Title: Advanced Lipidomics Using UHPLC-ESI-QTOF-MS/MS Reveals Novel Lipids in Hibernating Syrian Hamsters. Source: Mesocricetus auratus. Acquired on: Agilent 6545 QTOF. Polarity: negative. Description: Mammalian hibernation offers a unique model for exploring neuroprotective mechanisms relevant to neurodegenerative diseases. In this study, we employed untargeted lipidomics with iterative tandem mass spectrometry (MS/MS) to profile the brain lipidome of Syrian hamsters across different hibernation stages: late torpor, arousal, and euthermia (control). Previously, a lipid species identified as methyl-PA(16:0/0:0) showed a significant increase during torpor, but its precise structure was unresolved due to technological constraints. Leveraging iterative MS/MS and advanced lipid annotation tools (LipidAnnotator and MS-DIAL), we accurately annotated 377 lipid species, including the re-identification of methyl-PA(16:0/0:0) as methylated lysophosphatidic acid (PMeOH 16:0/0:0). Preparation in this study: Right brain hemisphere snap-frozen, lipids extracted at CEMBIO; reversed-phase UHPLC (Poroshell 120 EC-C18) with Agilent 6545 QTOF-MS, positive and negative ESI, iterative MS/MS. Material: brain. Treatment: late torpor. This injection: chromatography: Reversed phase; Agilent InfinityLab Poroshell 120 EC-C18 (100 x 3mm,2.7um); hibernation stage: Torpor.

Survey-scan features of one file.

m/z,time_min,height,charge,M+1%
405.228,0.98,1.6e3,-,-
387.237,0.98,1.6e3,-,-
506.252,0.98,1.5e3,1,52
373.258,0.98,1.4e3,-,-
524.262,0.98,1.3e3,-,-
383.280,0.98,1.3e3,-,-
424.266,0.98,1.2e3,-,-
384.277,0.98,1.2e3,-,-
493.279,0.98,1.1e3,-,-
261.148,0.98,1.1e3,-,-
299.222,0.99,5.3e3,1,21
291.197,0.99,5.0e3,1,25
337.237,0.99,4.8e3,-,-
359.223,0.99,4.6e3,-,-
339.253,0.99,4.1e3,1,26
297.206,0.99,4.0e3,1,25
315.253,0.99,4.0e3,-,-
379.212,0.99,3.8e3,-,-
249.149,0.99,3.7e3,1,24
552.293,0.99,3.4e3,1,35
355.248,0.99,3.2e3,-,-
536.298,0.99,3.1e3,1,54
538.279,0.99,3.0e3,1,38
357.206,0.99,2.8e3,-,-
357.263,0.99,2.7e3,-,-
315.216,0.99,2.7e3,-,-
255.197,0.99,2.6e3,-,-
371.243,0.99,2.6e3,-,-
253.180,0.99,2.4e3,-,-
522.283,0.99,2.3e3,1,50
341.233,0.99,2.3e3,-,-
361.237,0.99,2.3e3,1,29
425.253,0.99,2.3e3,1,38
381.263,0.99,2.0e3,-,-
305.214,0.99,2.0e3,-,-
363.217,0.99,1.9e3,-,-
409.260,0.99,1.9e3,-,-
443.265,0.99,1.8e3,-,-
397.259,0.99,1.7e3,-,-
385.259,0.99,1.7e3,-,-
363.253,0.99,1.6e3,-,-
275.164,0.99,1.6e3,-,-
469.280,0.99,1.6e3,1,43
608.318,0.99,1.5e3,-,-
407.241,0.99,1.5e3,-,-
401.247,0.99,1.5e3,-,-
467.263,0.99,1.5e3,-,-
365.231,0.99,1.5e3,-,-
427.271,0.99,1.4e3,-,-
534.283,0.99,1.4e3,-,-
421.257,0.99,1.3e3,-,-
215.164,0.99,1.3e3,-,-
356.250,0.99,1.3e3,-,-
317.211,0.99,1.3e3,-,-
465.248,0.99,1.3e3,-,-
396.246,0.99,1.3e3,-,-
325.237,0.99,1.2e3,-,-
594.304,0.99,1.2e3,-,-
319.230,0.99,1.2e3,-,-
485.273,0.99,1.2e3,-,-
525.281,0.99,1.2e3,-,-
624.314,0.99,1.2e3,-,-
465.306,0.99,1.2e3,-,-
396.275,0.99,1.1e3,-,-
257.211,0.99,1.1e3,-,-
413.254,0.99,1.1e3,-,-
466.258,0.99,1.1e3,-,-
420.242,0.99,1.0e3,-,-
509.273,0.99,1.0e3,-,-
445.277,0.99,1.0e3,-,-
382.263,0.99,1.0e3,-,-
404.246,0.99,1.0e3,-,-
411.274,0.99,1.0e3,-,-
343.247,0.99,1.0e3,-,-
257.175,0.99,1.0e3,-,-
403.233,0.99,9.7e2,-,-
541.277,0.99,9.7e2,-,-
477.285,0.99,9.7e2,-,-
265.180,0.99,9.7e2,-,-
369.263,0.99,9.6e2,-,-
285.207,0.99,4.5e3,-,-
382.295,0.99,1.3e3,-,-
221.154,1.00,2.3e3,1,21
131.082,1.00,1.4e3,-,-
409.107,1.02,2.2e3,1,31
173.104,1.02,1.8e3,-,-
179.056,1.04,2.1e3,-,-
154.062,1.07,2.2e3,-,-
271.227,1.09,1.6e3,-,-
514.324,1.09,1.1e3,-,-
373.272,1.09,9.8e2,-,-
171.138,1.11,7.6e3,1,10
341.212,1.12,6.8e3,1,20
299.222,1.12,6.4e3,1,22
423.238,1.12,1.8e3,-,-
279.196,1.13,1.2e3,-,-
263.165,1.14,1.0e3,-,-
445.296,1.14,5.7e3,1,29
194.081,1.14,1.0e3,-,-
301.218,1.17,1.4e3,-,-
510.283,1.20,6.9e3,1,32
494.288,1.20,5.9e3,1,26
191.019,1.20,2.1e3,-,-
161.006,1.20,1.3e3,-,-
612.351,1.20,1.2e3,-,-
287.222,1.20,1.1e3,-,-
492.273,1.22,2.2e3,-,-
596.356,1.22,1.1e3,-,-
405.285,1.23,1.4e3,1,27
289.087,1.24,2.4e3,1,31
403.269,1.24,1.4e3,-,-
379.246,1.25,2.1e3,1,26
185.154,1.26,2.9e3,-,-
243.196,1.27,2.0e3,-,-
208.097,1.29,2.1e3,1,16
335.222,1.31,4.1e3,1,22
507.332,1.32,1.0e3,1,46
178.972,1.32,9.9e2,-,-
389.255,1.33,2.9e3,1,26
400.306,1.34,1.3e3,1,38
429.298,1.35,1.3e3,1,39
379.246,1.36,2.3e3,1,26
395.239,1.36,1.7e3,1,27
257.211,1.37,1.2e3,-,-
537.343,1.39,1.1e3,-,-
283.228,1.40,5.3e3,1,21
309.173,1.40,2.4e3,-,-
267.196,1.41,5.4e3,1,19
1006.009,1.41,1.1e3,1,35
685.320,1.42,2.8e3,1,41
538.314,1.44,2.0e3,1,35
311.258,1.44,1.0e3,-,-
415.271,1.44,4.6e3,1,30
345.243,1.44,2.5e3,1,28
522.319,1.44,1.5e3,1,37
494.288,1.45,1.4e3,1,36
373.259,1.46,9.8e2,-,-
301.217,1.47,1.2e3,-,-
271.227,1.49,2.2e3,1,26
400.306,1.49,1.6e3,1,37
353.200,1.49,1.3e3,-,-
250.144,1.49,1.3e3,-,-
340.250,1.49,1.1e3,-,-
343.227,1.50,3.0e3,1,30
255.197,1.50,1.3e3,-,-
347.258,1.51,2.9e3,-,-
416.301,1.51,9.8e2,-,-
711.336,1.53,3.1e3,1,45
282.957,1.53,1.5e3,-,-
367.248,1.53,1.5e3,1,31
257.211,1.54,6.9e3,1,21
294.215,1.54,1.2e3,-,-
415.283,1.54,1.2e3,-,-
293.211,1.57,4.9e3,-,-
410.254,1.57,1.5e3,1,32
321.243,1.59,4.8e3,1,32
384.275,1.59,1.5e3,1,34
622.300,1.59,1.2e3,-,-
447.299,1.60,3.0e3,-,-
648.350,1.60,1.2e3,-,-
662.367,1.61,1.1e3,1,50
594.340,1.62,1.6e3,1,34
341.269,1.63,4.5e3,-,-
271.227,1.63,2.1e3,1,25
568.269,1.63,1.3e3,-,-
767.361,1.63,1.1e3,-,-
120.039,1.64,1.2e3,-,-
225.185,1.64,5.5e3,1,21
668.377,1.64,1.3e3,1,45
362.290,1.64,1.2e3,-,-
433.316,1.65,3.9e3,1,25
606.304,1.65,1.5e3,1,38
682.392,1.66,1.8e3,1,43
447.308,1.67,3.2e3,1,31
342.272,1.67,1.2e3,-,-
678.326,1.68,2.5e3,1,40
445.295,1.69,7.5e3,1,28
664.381,1.69,1.2e3,1,40
650.366,1.69,1.2e3,-,-
353.232,1.69,1.0e3,-,-
123.968,1.70,2.3e3,-,-
441.202,1.70,1.5e3,1,27
431.301,1.71,6.4e3,1,29
329.232,1.71,1.3e3,-,-
366.264,1.72,3.6e3,1,32
410.290,1.72,1.8e3,-,-
347.258,1.72,1.7e3,-,-
449.313,1.72,1.2e3,1,43
293.178,1.73,2.2e3,1,25
221.154,1.73,2.1e3,1,15
626.330,1.75,1.9e3,1,29
323.259,1.76,7.8e3,1,24
124.966,1.77,1.7e3,-,-
429.295,1.77,1.1e3,-,-
360.253,1.77,1.0e3,1,37
217.002,1.78,2.2e3,-,-
497.325,1.78,2.1e3,1,39
640.346,1.78,1.1e3,-,-
325.238,1.79,3.0e3,1,18
594.340,1.79,6.6e3,1,33
